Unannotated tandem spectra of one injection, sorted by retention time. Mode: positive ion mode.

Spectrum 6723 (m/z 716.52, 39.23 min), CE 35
#Mass, Int.
575.49, 100.00

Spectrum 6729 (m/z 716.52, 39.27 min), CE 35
#Mass, Int.
575.49, 100.00

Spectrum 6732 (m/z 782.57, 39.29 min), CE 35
#Mass, Int.
764.31, 7.62
723.52, 21.50
722.33, 100.00
599.31, 7.95
598.56, 13.73
584.71, 4.29
520.46, 11.24
502.52, 17.97
501.74, 7.71

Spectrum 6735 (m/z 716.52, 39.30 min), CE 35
#Mass, Int.
575.47, 100.00

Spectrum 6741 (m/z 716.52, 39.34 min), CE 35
#Mass, Int.
575.50, 100.00

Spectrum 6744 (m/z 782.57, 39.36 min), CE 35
#Mass, Int.
723.44, 21.79
722.41, 100.00
721.40, 10.24
599.62, 6.03
598.73, 13.07
598.00, 4.67
585.66, 5.28
576.30, 4.29
520.45, 16.10
502.98, 4.27
502.31, 16.14

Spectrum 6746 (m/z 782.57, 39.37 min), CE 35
#Mass, Int.
765.32, 79.83
747.26, 15.60
725.75, 11.83
724.57, 45.65
723.39, 100.00
721.43, 16.14
698.72, 25.93
630.10, 16.49
621.45, 53.47
611.58, 31.79
603.60, 11.85
586.46, 15.87
521.62, 31.69
520.71, 28.03
503.45, 50.44
502.45, 43.14
481.50, 21.75
389.25, 11.83

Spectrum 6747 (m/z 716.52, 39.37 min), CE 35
#Mass, Int.
575.52, 100.00

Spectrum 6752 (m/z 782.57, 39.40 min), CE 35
#Mass, Int.
765.89, 11.70
765.25, 33.91
747.47, 10.15
724.52, 49.29
723.49, 100.00
685.51, 10.51
645.40, 7.51
621.63, 7.87
598.37, 12.55
527.33, 12.16
521.39, 22.68
520.53, 28.03
519.81, 14.36
503.47, 65.72
502.43, 54.20
500.53, 11.60
431.26, 7.69
255.22, 15.09

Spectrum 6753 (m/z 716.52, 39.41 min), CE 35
#Mass, Int.
575.49, 100.00

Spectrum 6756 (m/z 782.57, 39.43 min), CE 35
#Mass, Int.
764.37, 7.42
737.66, 5.15
723.42, 31.01
722.38, 100.00
599.63, 10.59
598.58, 17.59
520.38, 15.77
502.54, 43.82
467.53, 4.00

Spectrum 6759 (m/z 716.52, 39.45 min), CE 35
#Mass, Int.
575.52, 100.00

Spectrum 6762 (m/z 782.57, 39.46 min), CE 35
#Mass, Int.
723.48, 35.84
722.37, 100.00
599.54, 10.10
598.58, 9.58
520.33, 14.32
502.56, 25.59

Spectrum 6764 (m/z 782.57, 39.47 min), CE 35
#Mass, Int.
774.14, 33.81
765.53, 42.16
724.51, 75.49
723.45, 28.83
709.65, 15.06
691.63, 14.25
685.92, 28.83
611.53, 19.17
600.67, 20.06
586.59, 20.15
521.41, 21.83
520.52, 53.03
511.50, 18.92
503.48, 100.00
502.55, 70.61
469.91, 19.03
463.23, 20.00
335.39, 17.81

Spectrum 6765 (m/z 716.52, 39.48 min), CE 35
#Mass, Int.
575.52, 100.00

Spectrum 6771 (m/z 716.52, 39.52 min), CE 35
#Mass, Int.
575.49, 100.00

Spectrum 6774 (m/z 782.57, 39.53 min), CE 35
#Mass, Int.
764.34, 9.47
736.46, 8.29
723.45, 65.77
722.39, 100.00
721.73, 15.32
719.87, 5.81
647.99, 6.91
599.23, 11.51
598.51, 10.05
577.72, 5.76
520.34, 24.11
502.47, 60.79
464.46, 6.93
441.69, 5.15

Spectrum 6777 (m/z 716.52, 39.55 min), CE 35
#Mass, Int.
575.52, 100.00

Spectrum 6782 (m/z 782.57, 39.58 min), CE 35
#Mass, Int.
765.47, 53.96
725.48, 11.13
724.56, 63.77
722.67, 38.84
706.54, 11.62
677.26, 17.30
626.48, 23.07
608.85, 26.93
600.49, 20.31
586.49, 19.47
585.62, 15.10
522.62, 13.43
521.46, 41.09
520.25, 100.00
502.62, 35.42
489.12, 11.95
373.35, 17.94
335.61, 12.77

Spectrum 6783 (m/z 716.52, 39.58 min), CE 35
#Mass, Int.
575.55, 100.00

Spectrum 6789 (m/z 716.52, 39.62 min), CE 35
#Mass, Int.
575.53, 100.00

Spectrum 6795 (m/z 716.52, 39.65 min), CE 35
#Mass, Int.
575.51, 100.00

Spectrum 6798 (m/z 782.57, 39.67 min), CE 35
#Mass, Int.
723.48, 40.41
722.45, 100.00
713.83, 4.91
687.42, 5.05
598.85, 9.98
598.00, 4.92
576.58, 4.06
520.36, 15.70
503.55, 8.65
502.45, 34.91

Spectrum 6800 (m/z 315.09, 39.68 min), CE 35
#Mass, Int.
287.18, 100.00
259.22, 23.80

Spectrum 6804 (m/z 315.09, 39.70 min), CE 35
#Mass, Int.
287.16, 100.00
259.21, 24.23

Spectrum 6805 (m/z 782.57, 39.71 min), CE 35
#Mass, Int.
723.47, 36.08
722.37, 100.00
692.39, 4.21
599.08, 9.44
598.23, 10.41
520.41, 21.03
502.32, 23.46

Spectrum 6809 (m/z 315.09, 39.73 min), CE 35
#Mass, Int.
288.16, 16.27
287.12, 100.00
260.30, 4.09
259.17, 25.15

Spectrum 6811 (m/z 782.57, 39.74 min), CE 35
#Mass, Int.
723.40, 51.22
722.45, 100.00
721.33, 5.98
719.56, 4.69
599.57, 15.69
598.62, 8.47
520.47, 19.76
502.40, 16.89

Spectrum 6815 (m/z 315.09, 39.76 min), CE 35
#Mass, Int.
288.14, 18.23
287.16, 100.00
260.19, 4.29
259.13, 24.87

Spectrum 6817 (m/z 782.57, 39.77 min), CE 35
#Mass, Int.
763.57, 9.48
723.36, 30.03
722.50, 100.00
721.64, 19.78
599.73, 11.92
598.55, 9.61
597.59, 5.58
520.43, 27.08
502.45, 32.28

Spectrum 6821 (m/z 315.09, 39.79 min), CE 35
#Mass, Int.
288.18, 14.23
287.18, 100.00
259.20, 26.83

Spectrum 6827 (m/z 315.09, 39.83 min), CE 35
#Mass, Int.
288.20, 14.05
287.19, 100.00
260.20, 4.35
259.22, 26.10

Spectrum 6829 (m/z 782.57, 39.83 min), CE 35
#Mass, Int.
764.45, 9.84
723.45, 40.84
722.38, 100.00
721.24, 7.31
684.53, 4.75
599.54, 8.81
598.57, 7.75
597.82, 5.18
520.46, 18.24
502.50, 28.83
466.37, 6.37

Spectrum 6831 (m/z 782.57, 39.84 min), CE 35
#Mass, Int.
766.02, 17.90
765.22, 18.58
738.52, 15.43
724.43, 69.43
723.52, 21.13
705.89, 23.35
695.62, 40.55
621.35, 18.38
620.43, 24.84
599.91, 13.68
572.14, 13.05
521.40, 61.04
520.69, 52.73
503.70, 16.86
502.77, 100.00
494.77, 18.20
385.40, 35.35
254.19, 14.49

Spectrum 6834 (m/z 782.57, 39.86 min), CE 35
#Mass, Int.
764.80, 8.42
764.15, 4.94
723.35, 30.15
722.30, 100.00
720.91, 5.64
653.89, 5.09
599.47, 6.59
598.50, 22.61
586.16, 4.26
520.52, 14.28
502.48, 29.86
501.56, 5.84
455.35, 4.30

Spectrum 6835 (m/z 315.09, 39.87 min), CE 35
#Mass, Int.
287.17, 100.00
259.12, 22.09

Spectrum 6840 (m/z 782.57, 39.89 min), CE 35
#Mass, Int.
764.50, 8.72
723.38, 34.91
722.37, 100.00
721.23, 9.62
599.52, 4.05
598.32, 14.89
520.48, 18.12
502.55, 19.58

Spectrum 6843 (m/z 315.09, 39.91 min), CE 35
#Mass, Int.
287.11, 100.00
259.13, 21.67

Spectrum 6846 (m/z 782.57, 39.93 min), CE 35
#Mass, Int.
764.17, 11.60
723.54, 28.69
722.46, 100.00
721.49, 6.13
599.46, 7.81
598.44, 19.96
520.30, 5.94
502.39, 34.18
478.67, 4.06

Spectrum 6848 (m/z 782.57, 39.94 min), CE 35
#Mass, Int.
766.10, 14.01
765.32, 54.35
737.72, 20.23
724.26, 98.88
683.51, 15.95
655.08, 25.68
653.24, 20.14
611.50, 29.15
600.54, 25.37
521.07, 72.85
503.54, 90.72
502.44, 100.00
485.16, 26.27
443.26, 15.82
431.43, 14.88
361.13, 18.79
334.43, 14.01
255.29, 19.56

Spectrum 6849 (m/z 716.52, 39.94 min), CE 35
#Mass, Int.
575.52, 100.00

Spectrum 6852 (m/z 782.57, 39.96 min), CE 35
#Mass, Int.
764.81, 4.42
763.88, 22.71
760.20, 7.88
723.49, 24.21
722.46, 100.00
684.72, 4.81
670.48, 5.75
631.53, 4.50
628.06, 6.72
599.63, 8.37
598.57, 12.93
585.09, 9.15
522.61, 6.32
521.42, 7.35
520.59, 16.25
502.41, 35.21
443.12, 5.76

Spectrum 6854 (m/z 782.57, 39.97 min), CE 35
#Mass, Int.
773.96, 26.03
765.29, 25.37
724.62, 70.07
723.03, 27.54
697.70, 14.53
621.26, 36.82
608.66, 22.79
600.80, 18.60
553.73, 16.59
521.61, 32.40
520.83, 40.55
519.92, 33.84
505.41, 23.21
503.41, 100.00
502.48, 46.19
501.24, 15.43
465.41, 13.57
453.38, 63.43

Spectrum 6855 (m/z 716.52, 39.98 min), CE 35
#Mass, Int.
575.49, 100.00

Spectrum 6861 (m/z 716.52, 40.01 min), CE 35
#Mass, Int.
575.48, 100.00

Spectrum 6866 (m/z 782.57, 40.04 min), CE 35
#Mass, Int.
765.40, 53.12
739.59, 18.77
737.53, 19.32
724.50, 71.83
723.84, 50.34
722.79, 22.16
711.42, 28.49
683.40, 19.57
671.49, 22.22
643.47, 26.17
608.78, 23.24
600.61, 61.67
557.29, 22.64
521.30, 52.44
520.44, 58.30
503.54, 81.54
502.35, 100.00
397.30, 21.53

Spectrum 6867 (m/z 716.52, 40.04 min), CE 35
#Mass, Int.
575.53, 100.00

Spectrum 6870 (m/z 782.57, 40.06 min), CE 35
#Mass, Int.
723.31, 32.06
722.40, 100.00
721.15, 13.00
684.82, 5.15
633.12, 7.32
599.63, 6.45
598.59, 19.02
597.78, 6.63
584.69, 6.53
520.52, 19.03
502.49, 31.69

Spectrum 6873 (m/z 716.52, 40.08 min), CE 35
#Mass, Int.
575.48, 100.00

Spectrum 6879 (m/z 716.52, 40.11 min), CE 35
#Mass, Int.
575.52, 100.00

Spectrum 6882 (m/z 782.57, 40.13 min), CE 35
#Mass, Int.
764.64, 4.64
723.40, 47.27
722.43, 100.00
721.70, 42.31
670.61, 4.55
598.62, 16.47
597.58, 6.10
584.81, 4.27
520.50, 42.94
502.53, 33.89
501.48, 4.79

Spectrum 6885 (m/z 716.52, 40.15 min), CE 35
#Mass, Int.
575.52, 100.00

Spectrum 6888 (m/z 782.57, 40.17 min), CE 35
#Mass, Int.
763.86, 8.05
723.47, 38.99
722.46, 100.00
619.65, 5.03
606.65, 4.93
599.65, 14.12
598.65, 8.23
597.40, 4.28
520.46, 18.54
502.38, 42.50
386.70, 5.46

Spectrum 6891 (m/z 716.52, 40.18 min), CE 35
#Mass, Int.
575.50, 100.00

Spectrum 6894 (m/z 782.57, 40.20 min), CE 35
#Mass, Int.
723.52, 28.30
722.36, 100.00
599.64, 4.40
598.59, 14.26
520.43, 19.25
502.50, 17.66

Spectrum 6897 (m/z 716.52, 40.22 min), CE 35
#Mass, Int.
575.51, 100.00

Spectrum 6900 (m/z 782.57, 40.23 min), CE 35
#Mass, Int.
764.41, 5.12
723.54, 46.85
722.37, 100.00
599.63, 4.56
598.41, 17.14
576.36, 7.56
520.46, 27.29
504.26, 6.79
502.49, 26.49

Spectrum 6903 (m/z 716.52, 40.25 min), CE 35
#Mass, Int.
575.48, 100.00

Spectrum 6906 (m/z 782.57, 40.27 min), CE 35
#Mass, Int.
723.38, 23.41
722.47, 100.00
721.72, 5.58
599.51, 13.93
598.53, 11.04
575.53, 4.24
520.52, 15.61
502.55, 19.17

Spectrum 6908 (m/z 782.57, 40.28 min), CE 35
#Mass, Int.
765.69, 22.44
765.07, 47.53
763.44, 16.81
728.99, 19.03
724.50, 21.53
723.28, 34.47
695.35, 41.55
671.61, 18.81
663.67, 14.86
621.31, 21.35
611.55, 21.97
585.44, 16.10
553.32, 14.27
521.58, 36.89
520.26, 59.33
503.55, 69.92
502.43, 100.00
291.44, 19.49

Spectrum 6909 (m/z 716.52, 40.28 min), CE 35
#Mass, Int.
575.50, 100.00

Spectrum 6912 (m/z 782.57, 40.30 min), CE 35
#Mass, Int.
723.39, 49.24
722.45, 100.00
721.42, 14.93
598.46, 18.64
584.82, 5.77
520.31, 17.85
502.51, 29.59
501.64, 5.43

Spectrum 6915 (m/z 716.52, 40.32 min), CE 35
#Mass, Int.
575.48, 100.00

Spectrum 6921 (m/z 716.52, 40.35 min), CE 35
#Mass, Int.
575.51, 100.00

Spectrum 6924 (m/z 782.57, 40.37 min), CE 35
#Mass, Int.
764.28, 11.01
739.25, 4.28
723.49, 50.73
722.42, 100.00
599.44, 5.94
598.53, 27.66
520.40, 33.30
502.43, 25.10

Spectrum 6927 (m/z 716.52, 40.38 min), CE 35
#Mass, Int.
575.49, 100.00

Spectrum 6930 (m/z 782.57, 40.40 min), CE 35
#Mass, Int.
764.48, 6.71
758.73, 4.36
723.43, 68.26
722.43, 100.00
721.64, 32.81
719.41, 9.54
684.65, 5.29
650.89, 4.65
642.51, 5.08
623.41, 9.19
615.52, 5.90
599.53, 20.59
598.45, 11.10
584.76, 18.81
520.54, 33.91
502.39, 46.63
451.11, 4.97
443.33, 5.86

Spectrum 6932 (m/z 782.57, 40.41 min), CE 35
#Mass, Int.
765.65, 39.18
764.91, 25.83
724.67, 20.04
723.05, 31.18
721.70, 25.90
650.17, 32.54
611.61, 33.08
600.47, 35.45
599.76, 23.24
593.22, 17.00
586.60, 24.19
521.55, 24.34
520.37, 100.00
503.52, 62.50
502.48, 89.06
501.40, 16.58
453.35, 27.20
373.25, 20.89

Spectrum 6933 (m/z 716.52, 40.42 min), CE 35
#Mass, Int.
575.52, 100.00

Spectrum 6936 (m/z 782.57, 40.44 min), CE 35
#Mass, Int.
764.40, 6.00
723.49, 28.98
722.45, 100.00
721.71, 17.41
599.68, 10.31
598.45, 12.12
520.36, 19.87
502.61, 23.22
465.44, 6.12

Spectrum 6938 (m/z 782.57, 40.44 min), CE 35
#Mass, Int.
774.07, 17.46
765.69, 43.33
764.89, 42.55
733.53, 20.14
724.45, 49.49
722.93, 76.81
611.75, 15.61
600.59, 31.96
590.35, 14.84
586.77, 16.36
521.37, 63.53
520.29, 55.52
503.40, 100.00
502.39, 46.90
499.22, 18.16
446.70, 17.26
395.56, 25.37
317.57, 15.47

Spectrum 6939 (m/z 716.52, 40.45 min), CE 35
#Mass, Int.
575.52, 100.00

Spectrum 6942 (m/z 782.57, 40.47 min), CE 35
#Mass, Int.
723.57, 9.52
722.45, 100.00
721.34, 6.84
599.54, 6.22
598.54, 8.97
520.43, 9.84
502.47, 7.89

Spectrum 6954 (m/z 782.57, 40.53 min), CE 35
#Mass, Int.
763.62, 8.86
723.49, 29.08
722.36, 100.00
695.50, 5.06
599.72, 5.07
598.76, 10.27
520.50, 16.54
502.55, 26.78

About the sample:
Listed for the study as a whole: Medicago truncatula, blank sample
MS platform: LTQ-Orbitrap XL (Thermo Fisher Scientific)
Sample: tissue: shoot; cultivar: Jemalong A17; treatment: Unlabeled; organism: Medicago truncatula
Title: Medicago truncatula shoot metabolite analysis using stable isotopes
